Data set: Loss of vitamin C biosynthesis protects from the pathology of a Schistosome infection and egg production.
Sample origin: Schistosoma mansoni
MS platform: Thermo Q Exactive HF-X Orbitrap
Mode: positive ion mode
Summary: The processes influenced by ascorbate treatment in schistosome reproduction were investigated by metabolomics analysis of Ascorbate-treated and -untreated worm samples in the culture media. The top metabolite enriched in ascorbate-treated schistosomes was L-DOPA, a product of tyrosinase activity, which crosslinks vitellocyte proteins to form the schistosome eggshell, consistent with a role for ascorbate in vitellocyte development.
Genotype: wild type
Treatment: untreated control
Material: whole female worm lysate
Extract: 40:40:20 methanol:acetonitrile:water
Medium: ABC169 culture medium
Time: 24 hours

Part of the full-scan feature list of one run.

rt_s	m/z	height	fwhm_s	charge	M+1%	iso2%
65	149.023	7.8e7	4	-	-	-
65	391.283	2.1e7	5	-	-	-
65	84.044	7.0e6	4	-	-	-
65	419.314	5.3e6	4	-	-	-
66	387.179	7.9e7	7	-	-	-
66	267.122	7.4e6	6	-	-	-
66	376.258	6.9e6	10	1	21	-
66	269.174	5.9e6	9	-	-	-
66	388.195	5.8e6	7	-	-	-
66	209.153	5.8e6	14	-	-	-
66	178.086	4.9e6	6	-	-	-
66	191.179	3.2e6	7	-	-	-
66	135.116	3.1e6	12	-	-	-
66	286.200	3.0e6	7	-	-	-
67	430.243	3.0e8	8	1	15	2
67	330.227	5.2e7	9	1	15	-
67	404.205	2.6e7	7	-	-	-
67	123.116	1.1e7	11	-	-	-
67	540.424	9.0e6	6	1	31	-
67	300.198	8.6e6	6	2	31	-
67	506.190	8.2e6	12	1	32	-
67	195.137	7.2e6	11	-	-	-
67	444.221	6.3e6	5	-	-	-
67	440.408	6.1e6	11	1	43	-
67	399.249	5.2e6	8	1	21	-
67	585.336	4.7e6	8	1	29	-
67	85.065	4.4e6	12	-	-	-
67	335.278	4.3e6	10	-	-	-
67	568.455	3.9e6	6	-	-	-
67	463.249	3.9e6	10	1	36	-
67	341.148	3.7e6	14	-	-	-
67	554.440	3.6e6	11	1	42	97
67	99.080	3.6e6	15	-	-	-
67	308.278	3.5e6	9	-	-	-
67	460.149	3.3e6	7	-	-	-
67	468.388	3.2e6	7	-	-	-
67	488.247	3.2e6	6	-	-	-
67	99.044	3.1e6	12	-	-	-
67	83.049	3.1e6	14	-	-	-
67	113.059	3.0e6	12	-	-	-
